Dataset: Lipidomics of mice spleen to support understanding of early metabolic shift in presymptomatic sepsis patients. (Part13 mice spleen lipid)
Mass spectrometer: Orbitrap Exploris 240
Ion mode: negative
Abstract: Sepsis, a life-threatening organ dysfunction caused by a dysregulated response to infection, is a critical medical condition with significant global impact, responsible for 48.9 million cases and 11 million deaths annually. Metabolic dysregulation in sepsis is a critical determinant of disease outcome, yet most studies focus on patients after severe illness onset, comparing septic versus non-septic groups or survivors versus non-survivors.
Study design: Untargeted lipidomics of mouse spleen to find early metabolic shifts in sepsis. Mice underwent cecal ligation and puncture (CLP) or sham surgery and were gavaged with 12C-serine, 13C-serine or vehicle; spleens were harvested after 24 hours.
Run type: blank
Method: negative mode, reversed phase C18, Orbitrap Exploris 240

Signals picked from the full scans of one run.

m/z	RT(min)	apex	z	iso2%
849.565	8.17	8.2e4	1	-
227.894	8.17	7.3e4	-	-
796.598	8.18	2.3e5	-	-
927.561	8.18	2.0e5	1	20
229.874	8.18	1.6e5	-	-
271.921	8.18	7.1e4	-	-
865.591	8.19	3.5e5	1	19
933.577	8.19	1.1e5	-	-
252.997	8.19	1.1e5	-	-
855.562	8.19	6.2e4	-	-
996.552	8.20	8.2e4	-	-
299.002	8.21	2.5e5	-	-
308.908	8.23	9.0e4	-	-
212.911	8.30	7.0e4	-	-
321.904	8.59	1.1e5	-	-
263.852	8.76	5.9e4	-	-
709.552	8.80	1.5e5	1	-
352.853	8.93	8.6e4	-	-
352.854	9.02	6.8e4	-	-
294.954	9.12	6.2e4	-	-
440.889	9.14	2.8e5	-	-
339.200	9.14	2.5e5	1	-
257.819	9.14	2.3e5	-	-
372.901	9.15	2.1e5	-	-
706.821	9.15	6.2e4	-	-
491.359	9.15	6.1e4	-	-
309.174	9.15	5.9e4	-	-
311.169	9.16	4.0e5	1	-
297.153	9.16	1.8e5	-	-
424.911	9.16	6.8e4	-	-
325.184	9.17	4.2e5	1	5
421.226	9.17	1.3e5	1	-
489.829	9.17	8.1e4	-	-
277.184	9.17	6.2e4	-	-
265.148	9.18	1.0e5	-	-
508.876	9.19	1.4e5	-	-
638.834	9.19	1.1e5	-	-
570.846	9.22	1.4e5	-	-
249.978	9.87	1.2e6	1	-
235.926	9.87	9.7e5	-	-
225.897	9.87	7.8e5	-	-
239.949	9.87	7.0e5	-	-
217.866	9.87	4.3e5	-	-
241.946	9.87	2.5e5	-	-
352.853	9.87	2.4e5	-	-
205.988	9.87	2.4e5	-	-
227.894	9.87	2.0e5	-	-
231.931	9.87	1.8e5	-	-
307.936	9.87	7.5e4	-	-
420.841	9.87	7.1e4	-	-
249.978	10.24	1.1e6	1	-
221.025	10.24	4.2e5	1	-
352.853	10.24	3.4e5	-	-
205.988	10.24	2.4e5	-	-
231.932	10.24	1.7e5	-	-
307.936	10.24	1.2e5	-	-
273.827	10.24	1.1e5	-	-
361.889	10.24	8.2e4	-	-
275.824	10.24	8.1e4	-	-
323.997	10.24	6.2e4	-	-
231.871	10.24	6.1e4	-	-
262.858	10.24	6.0e4	-	-
274.960	10.24	6.0e4	-	-
313.968	10.26	1.5e5	-	-
420.841	10.26	1.2e5	1	-
252.927	10.26	8.1e4	-	-
235.926	10.27	7.6e5	-	-
239.949	10.27	7.1e5	-	-
215.868	10.27	6.4e5	-	-
225.897	10.27	5.4e5	-	-
229.921	10.27	3.9e5	-	-
231.918	10.27	2.4e5	-	-
241.946	10.27	2.4e5	-	-
227.894	10.27	1.6e5	-	-
305.936	10.27	1.2e5	-	-
239.903	10.27	9.5e4	-	-
482.811	10.27	9.0e4	-	-
283.856	10.27	8.6e4	-	-
341.913	10.27	8.0e4	-	-
219.863	10.27	7.9e4	-	-
256.940	10.27	7.1e4	-	-
297.908	10.27	6.5e4	-	-
285.853	10.27	6.4e4	-	-
550.799	10.27	6.1e4	1	-
1107.110	10.49	8.2e4	-	-
1097.216	10.50	6.0e4	1	46
1104.112	10.51	7.5e4	1	-
1106.109	10.53	1.1e5	-	-
212.911	10.53	9.1e4	-	-
1095.215	10.54	8.5e4	1	-
1108.109	10.55	5.9e4	1	43
303.939	10.77	1.7e5	-	-
239.949	10.79	2.1e5	-	-
352.853	10.79	1.1e5	-	-
365.884	10.79	1.0e5	-	-
273.827	10.79	7.9e4	-	-
349.944	10.79	7.8e4	-	-
241.946	10.79	7.7e4	-	-
420.841	10.79	7.6e4	-	-
283.856	10.79	6.9e4	-	-
205.988	10.79	6.7e4	-	-
307.935	10.79	6.1e4	-	-
244.895	10.94	8.2e4	-	-
352.853	11.18	1.2e5	-	-
212.911	11.18	1.2e5	-	-
225.798	11.18	1.2e5	-	-
339.916	11.24	7.4e4	-	-
294.885	11.65	1.2e5	-	-
249.978	11.88	5.3e5	-	-
239.949	11.88	2.9e5	-	-
352.853	11.88	2.7e5	-	-
241.947	11.88	9.6e4	-	-
283.856	11.88	8.8e4	-	-
205.988	11.88	8.7e4	-	-
307.935	11.88	7.0e4	-	-
482.812	11.88	6.9e4	-	-
285.853	11.88	6.1e4	-	-
249.978	11.99	9.0e5	1	-
235.926	11.99	8.7e5	-	-
239.949	11.99	7.1e5	-	-
225.897	11.99	6.7e5	-	-
215.868	11.99	6.7e5	-	-
217.866	11.99	4.9e5	-	-
352.853	11.99	2.6e5	-	-
241.946	11.99	2.4e5	-	-
227.894	11.99	2.4e5	-	-
205.988	11.99	1.8e5	-	-
231.932	11.99	1.7e5	-	-
313.968	11.99	1.5e5	-	-
219.862	11.99	9.4e4	-	-
252.927	11.99	8.2e4	-	-
307.935	11.99	8.2e4	-	-
420.841	11.99	6.7e4	-	-
361.889	11.99	6.4e4	-	-
212.911	12.16	5.9e4	-	-
352.853	12.42	8.9e4	-	-
212.911	12.42	8.1e4	-	-
273.827	12.42	8.1e4	-	-
275.824	12.42	5.9e4	-	-
225.798	12.43	7.4e4	-	-
361.889	12.43	6.1e4	-	-
352.853	12.57	8.0e4	-	-
225.799	12.57	7.6e4	-	-
249.978	12.78	5.5e5	1	-
239.949	12.78	3.8e5	-	-
225.897	12.78	3.8e5	-	-
352.853	12.78	1.7e5	-	-
205.988	12.78	1.0e5	-	-
241.946	12.78	1.0e5	-	-
227.894	12.78	9.6e4	-	-
307.936	12.78	6.4e4	-	-
420.841	12.78	6.0e4	-	-
228.846	12.94	1.1e5	-	-
430.860	13.03	6.5e4	-	-
297.869	13.10	1.2e5	-	-
492.109	13.12	2.6e5	1	-
418.071	13.12	1.1e5	1	-
517.112	13.12	6.4e4	-	-
218.817	13.13	1.1e5	-	-
299.866	13.14	1.2e5	-	-
495.109	13.14	6.9e4	-	-
496.103	13.16	8.9e4	-	-
606.195	13.16	7.7e4	-	-
494.106	13.17	2.3e5	-	-
515.115	13.17	7.0e4	-	-
346.882	13.17	6.7e4	-	-
416.074	13.18	1.3e5	1	-
1180.129	13.20	2.8e5	1	67
1169.237	13.20	1.9e5	1	105
1179.130	13.20	1.8e5	-	-
1099.271	13.20	1.8e5	1	105
1178.130	13.20	1.5e5	-	-
1188.159	13.20	1.0e5	-	-
239.060	13.20	8.0e4	-	-
1092.242	13.20	7.2e4	1	-
223.028	13.20	6.8e4	-	-
1089.243	13.20	6.4e4	1	-
1189.161	13.21	1.3e5	1	92
1167.259	13.21	7.9e4	1	-
1118.261	13.21	6.6e4	-	-
1116.263	13.21	6.5e4	-	-
505.137	13.21	6.1e4	-	-
493.242	13.22	3.8e5	-	-
503.140	13.22	8.0e4	-	-
512.166	13.24	9.6e4	-	-
565.281	13.25	7.5e4	-	-
344.885	13.25	6.6e4	-	-
574.177	13.25	6.5e4	-	-
502.137	13.26	2.7e5	-	-
504.135	13.26	1.8e5	-	-
494.245	13.26	1.0e5	-	-
444.105	13.26	1.0e5	-	-
607.328	13.27	1.7e5	1	-
608.192	13.28	8.1e4	1	-
576.863	13.31	1.0e5	-	-
232.915	13.31	9.1e4	-	-
263.889	13.34	1.6e5	-	-
300.902	13.34	1.0e5	-	-
616.224	13.35	1.7e5	1	-
747.385	13.37	1.3e5	1	107
